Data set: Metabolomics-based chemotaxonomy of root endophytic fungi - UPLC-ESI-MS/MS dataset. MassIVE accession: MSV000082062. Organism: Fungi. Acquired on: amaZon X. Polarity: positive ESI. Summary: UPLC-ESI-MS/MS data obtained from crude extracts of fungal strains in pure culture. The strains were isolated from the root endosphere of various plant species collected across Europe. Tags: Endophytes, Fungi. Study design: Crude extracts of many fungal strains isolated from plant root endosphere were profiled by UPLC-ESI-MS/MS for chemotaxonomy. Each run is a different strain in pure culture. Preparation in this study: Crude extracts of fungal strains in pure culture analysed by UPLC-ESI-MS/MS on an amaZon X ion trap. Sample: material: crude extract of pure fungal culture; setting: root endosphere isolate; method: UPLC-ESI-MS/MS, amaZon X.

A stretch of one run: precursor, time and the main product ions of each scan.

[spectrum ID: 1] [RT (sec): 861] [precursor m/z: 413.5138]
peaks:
1. 170.998, 10
2. 185.017, 4
3. 188.953, 19
4. 301.108, 100
5. 302.109, 22

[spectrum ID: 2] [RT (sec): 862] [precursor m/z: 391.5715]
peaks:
1. 113.135, 7
2. 148.995, 100
3. 149.990, 9
4. 166.959, 22
5. 260.727, 4
6. 260.965, 3
7. 279.026, 33
8. 280.036, 4

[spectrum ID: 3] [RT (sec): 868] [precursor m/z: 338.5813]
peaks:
1. 109.108, 7
2. 121.113, 7
3. 125.118, 5
4. 135.124, 11
5. 137.125, 5
6. 149.138, 14
7. 163.172, 10
8. 177.155, 8
9. 191.181, 6
10. 205.196, 5
11. 219.151, 6
12. 226.239, 5
13. 233.218, 6
14. 240.215, 6
15. 247.255, 4
16. 254.239, 8
17. 268.250, 5
18. 282.268, 7
19. 303.269, 92
20. 304.269, 21
21. 321.286, 100
22. 322.292, 21

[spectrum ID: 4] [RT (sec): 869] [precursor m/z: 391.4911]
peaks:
1. 113.070, 4
2. 148.992, 100
3. 149.956, 10
4. 167.018, 29
5. 168.022, 6
6. 171.130, 3
7. 259.795, 4
8. 260.881, 4
9. 279.035, 45

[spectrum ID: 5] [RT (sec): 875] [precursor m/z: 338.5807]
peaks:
1. 109.139, 5
2. 111.050, 4
3. 123.089, 6
4. 125.105, 6
5. 135.143, 10
6. 149.093, 14
7. 151.132, 5
8. 163.139, 13
9. 177.137, 9
10. 184.176, 4
11. 191.161, 6
12. 198.138, 4
13. 219.099, 5
14. 233.210, 5
15. 240.191, 6
16. 254.216, 5
17. 268.248, 6
18. 282.299, 7
19. 303.296, 100
20. 304.340, 26
21. 321.291, 96
22. 322.280, 19

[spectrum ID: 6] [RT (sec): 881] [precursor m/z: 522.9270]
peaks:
1. 270.297, 92
2. 271.322, 13
3. 298.338, 100
4. 299.357, 20

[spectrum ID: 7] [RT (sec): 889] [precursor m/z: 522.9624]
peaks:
1. 219.182, 5
2. 265.319, 5
3. 268.306, 4
4. 270.298, 90
5. 271.323, 11
6. 283.148, 7
7. 296.130, 5
8. 298.318, 100
9. 300.201, 4
10. 315.108, 4
11. 337.101, 4
12. 367.053, 3
13. 385.383, 5
14. 391.186, 5
15. 395.292, 7
16. 461.313, 4
17. 463.266, 6
18. 471.487, 5
19. 475.120, 7
20. 503.347, 13
21. 504.410, 8
22. 519.085, 7

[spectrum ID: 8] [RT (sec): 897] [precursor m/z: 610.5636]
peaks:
1. 268.907, 19
2. 269.933, 6
3. 284.938, 11
4. 285.914, 4
5. 355.006, 100
6. 356.028, 27
7. 357.022, 14

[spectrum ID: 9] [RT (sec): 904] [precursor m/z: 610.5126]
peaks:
1. 268.903, 16
2. 269.893, 4
3. 284.938, 9
4. 355.030, 100
5. 356.024, 33
6. 357.028, 15
7. 370.959, 4
8. 591.413, 4

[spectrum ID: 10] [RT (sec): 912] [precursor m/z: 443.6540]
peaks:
1. 198.118, 4
2. 233.057, 5
3. 233.254, 6
4. 245.224, 7
5. 261.082, 100
6. 262.048, 5
7. 271.115, 10
8. 305.057, 4
9. 306.776, 5
10. 308.776, 18
11. 308.897, 5
12. 311.146, 5
13. 323.292, 8
14. 329.078, 7
15. 339.242, 5
16. 345.216, 4
17. 357.272, 9
18. 371.066, 4
19. 374.271, 5
20. 383.197, 4
21. 399.203, 7
22. 425.278, 20

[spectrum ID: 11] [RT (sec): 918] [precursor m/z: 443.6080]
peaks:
1. 201.084, 6
2. 226.289, 6
3. 226.961, 8
4. 261.093, 100
5. 262.129, 8
6. 271.172, 6
7. 280.084, 6
8. 306.800, 9
9. 308.771, 16
10. 345.094, 5
11. 382.468, 9
12. 385.152, 6
13. 386.212, 5
14. 396.245, 6
15. 399.153, 6
16. 403.073, 5
17. 409.253, 5
18. 424.387, 23
19. 425.239, 19
20. 426.220, 9
21. 427.211, 11
22. 427.400, 6

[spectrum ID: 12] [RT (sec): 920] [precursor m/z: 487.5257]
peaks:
1. 175.064, 7
2. 305.088, 100
3. 306.060, 18
4. 316.054, 6
5. 319.366, 7
6. 345.228, 9
7. 355.120, 7
8. 372.166, 8
9. 374.205, 7
10. 389.185, 9
11. 429.301, 10
12. 430.317, 10
13. 439.416, 7
14. 441.298, 15
15. 442.266, 7
16. 443.259, 9
17. 457.333, 8
18. 467.262, 11
19. 468.509, 11
20. 469.296, 8
21. 471.365, 13
22. 485.420, 27

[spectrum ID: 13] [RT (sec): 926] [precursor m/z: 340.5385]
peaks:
1. 100.069, 27
2. 102.090, 100
3. 107.062, 23
4. 111.036, 27
5. 116.139, 73
6. 125.062, 21
7. 130.066, 39
8. 144.177, 47
9. 158.093, 40
10. 172.060, 26
11. 186.155, 61
12. 187.179, 22
13. 200.127, 45
14. 214.217, 45
15. 228.205, 96
16. 242.291, 82
17. 256.209, 65
18. 270.306, 82
19. 284.283, 58
20. 298.259, 63
21. 321.269, 33
22. 322.248, 28

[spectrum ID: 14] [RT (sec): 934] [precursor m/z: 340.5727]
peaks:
1. 116.058, 89
2. 117.003, 28
3. 135.168, 29
4. 139.034, 24
5. 144.152, 34
6. 158.126, 42
7. 186.135, 31
8. 200.196, 31
9. 204.022, 27
10. 241.215, 25
11. 242.192, 42
12. 255.145, 37
13. 256.201, 39
14. 270.215, 39
15. 283.102, 48
16. 296.307, 52
17. 298.310, 37
18. 303.266, 92
19. 304.233, 45
20. 312.345, 27
21. 321.272, 89
22. 322.240, 100

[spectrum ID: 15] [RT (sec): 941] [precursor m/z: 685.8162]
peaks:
1. 292.209, 12
2. 301.268, 4
3. 390.084, 14
4. 405.119, 11
5. 427.211, 14
6. 429.210, 24
7. 446.084, 6
8. 513.366, 15
9. 514.178, 34
10. 521.241, 15
11. 601.241, 17
12. 613.304, 21
13. 615.395, 11
14. 616.444, 50
15. 617.962, 15
16. 638.428, 25
17. 639.866, 100
18. 640.360, 55
19. 643.521, 16
20. 670.240, 8

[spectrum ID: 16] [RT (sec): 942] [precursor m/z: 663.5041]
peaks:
1. 495.280, 27
2. 496.250, 14
3. 549.327, 5
4. 551.297, 77
5. 552.301, 31
6. 607.340, 100
7. 608.327, 25

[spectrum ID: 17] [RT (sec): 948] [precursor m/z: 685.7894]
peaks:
1. 279.115, 47
2. 367.933, 27
3. 375.114, 12
4. 429.059, 100
5. 463.115, 10
6. 464.214, 23
7. 467.115, 27
8. 474.082, 10
9. 489.458, 13
10. 513.386, 28
11. 515.364, 14
12. 526.972, 52
13. 537.271, 11
14. 612.208, 20
15. 616.460, 16
16. 617.428, 35
17. 640.085, 29
18. 640.383, 52
19. 655.319, 37
20. 667.146, 34
21. 668.195, 79
22. 668.412, 14

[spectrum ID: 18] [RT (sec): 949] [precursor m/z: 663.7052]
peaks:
1. 336.150, 3
2. 495.254, 28
3. 496.306, 17
4. 497.265, 6
5. 549.260, 8
6. 551.273, 75
7. 552.262, 36
8. 553.331, 4
9. 607.342, 100
10. 608.293, 28

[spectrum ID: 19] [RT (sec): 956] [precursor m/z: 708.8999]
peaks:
1. 551.238, 5
2. 552.288, 3
3. 607.354, 29
4. 608.361, 18
5. 609.349, 4
6. 641.439, 4
7. 663.411, 100
8. 664.399, 36
9. 665.477, 3

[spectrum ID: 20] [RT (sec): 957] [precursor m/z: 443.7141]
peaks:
1. 202.906, 5
2. 226.147, 5
3. 249.086, 4
4. 261.141, 100
5. 271.044, 5
6. 275.022, 5
7. 280.116, 6
8. 295.303, 4
9. 306.866, 8
10. 308.753, 13
11. 329.097, 5
12. 344.397, 5
13. 345.091, 5
14. 358.148, 5
15. 369.246, 6
16. 379.104, 5
17. 393.678, 5
18. 399.210, 5
19. 403.104, 5
20. 425.233, 17
21. 426.183, 8
22. 427.220, 15

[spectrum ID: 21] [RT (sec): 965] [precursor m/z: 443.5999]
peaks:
1. 165.051, 13
2. 215.094, 9
3. 217.197, 8
4. 219.064, 5
5. 226.925, 9
6. 259.091, 6
7. 261.059, 100
8. 262.131, 28
9. 271.062, 9
10. 275.062, 5
11. 327.268, 6
12. 371.678, 5
13. 396.245, 11
14. 397.292, 7
15. 399.276, 11
16. 400.265, 6
17. 405.928, 6
18. 410.346, 7
19. 424.282, 8
20. 425.254, 12
21. 427.225, 21
22. 441.273, 10

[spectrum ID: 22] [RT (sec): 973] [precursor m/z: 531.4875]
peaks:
1. 177.166, 17
2. 194.996, 21
3. 226.771, 12
4. 232.959, 13
5. 292.129, 18
6. 349.150, 100
7. 359.305, 19
8. 362.841, 16
9. 379.114, 13
10. 409.220, 15
11. 475.168, 17
12. 485.274, 16
13. 487.294, 16
14. 488.396, 17
15. 491.303, 19
16. 494.272, 13
17. 512.369, 13
18. 513.420, 20
19. 514.348, 24
20. 515.291, 29
21. 515.596, 16
22. 529.373, 14

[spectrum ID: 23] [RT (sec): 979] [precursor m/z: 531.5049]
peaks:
1. 175.131, 13
2. 177.031, 20
3. 220.120, 19
4. 247.084, 13
5. 284.225, 13
6. 305.134, 13
7. 310.684, 13
8. 333.189, 14
9. 349.147, 100
10. 362.764, 39
11. 367.397, 14
12. 395.266, 45
13. 396.323, 43
14. 411.428, 14
15. 481.436, 32
16. 485.301, 30
17. 487.319, 33
18. 497.343, 26
19. 512.492, 13
20. 513.424, 17
21. 514.337, 20
22. 529.179, 22

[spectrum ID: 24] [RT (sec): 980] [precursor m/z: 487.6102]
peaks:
1. 261.107, 7
2. 265.084, 4
3. 305.107, 100
4. 305.878, 3
5. 306.204, 4
6. 315.071, 10
7. 321.156, 4
8. 399.084, 4
9. 429.171, 6
10. 429.380, 7
11. 430.232, 4
12. 430.497, 4
13. 433.350, 5
14. 440.257, 4
15. 441.251, 19
16. 443.150, 5
17. 467.276, 5
18. 468.118, 4
19. 468.308, 6
20. 470.245, 4
21. 471.295, 11
22. 479.497, 4

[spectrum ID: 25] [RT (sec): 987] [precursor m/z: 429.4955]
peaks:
1. 163.103, 14
2. 165.053, 86
3. 201.096, 14
4. 226.922, 34
5. 261.124, 100
6. 262.141, 16
7. 301.053, 12
8. 309.258, 68
9. 311.317, 61
10. 315.127, 13
11. 329.229, 18
12. 331.147, 15
13. 342.314, 25
14. 343.135, 22
15. 359.123, 25
16. 362.710, 26
17. 387.150, 19
18. 393.273, 18
19. 401.353, 17
20. 402.338, 14
21. 410.329, 21
22. 411.339, 25

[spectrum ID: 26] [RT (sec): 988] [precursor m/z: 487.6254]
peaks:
1. 184.147, 5
2. 261.237, 4
3. 263.079, 5
4. 276.091, 4
5. 277.107, 5
6. 305.115, 100
7. 306.040, 7
8. 315.137, 4
9. 320.145, 4
10. 377.278, 5
11. 383.428, 4
12. 394.303, 4
13. 415.127, 4
14. 421.023, 4
15. 425.183, 4
16. 429.236, 4
17. 439.354, 6
18. 441.166, 15
19. 444.030, 4
20. 444.333, 5
21. 468.320, 5
22. 485.325, 6

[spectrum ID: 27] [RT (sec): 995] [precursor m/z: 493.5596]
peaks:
1. 269.089, 12
2. 381.236, 100
3. 382.250, 21
4. 383.227, 3

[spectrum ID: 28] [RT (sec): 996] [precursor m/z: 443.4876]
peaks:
1. 259.145, 7
2. 261.106, 100
3. 262.111, 21
4. 263.126, 6
5. 265.145, 8
6. 271.020, 6
7. 306.793, 9
8. 308.779, 10
9. 327.221, 9
10. 339.116, 7
11. 371.153, 6
12. 380.026, 6
13. 382.652, 7
14. 388.427, 8
15. 397.086, 9
16. 398.775, 8
17. 399.036, 11
18. 399.227, 14
19. 424.377, 6
20. 425.252, 13
21. 427.216, 17
22. 441.325, 11

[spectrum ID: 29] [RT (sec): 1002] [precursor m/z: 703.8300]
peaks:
1. 232.062, 6
2. 257.078, 7
3. 263.031, 8
4. 284.984, 8
5. 372.022, 3
6. 377.111, 10
7. 403.243, 11
8. 419.169, 76
9. 419.937, 5
10. 420.267, 7
11. 484.054, 4
12. 506.429, 4
13. 568.054, 4
14. 569.329, 100
15. 569.487, 16
16. 570.375, 34
17. 571.365, 3
18. 574.240, 3
19. 647.241, 9
20. 685.270, 6
21. 685.496, 7
22. 692.835, 7

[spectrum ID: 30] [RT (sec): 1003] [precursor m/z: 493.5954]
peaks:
1. 151.156, 4
2. 269.105, 17
3. 287.148, 4
4. 320.201, 4
5. 341.309, 4
6. 369.104, 3
7. 381.233, 100
8. 382.283, 18
9. 383.158, 4
10. 447.174, 5
11. 452.400, 3
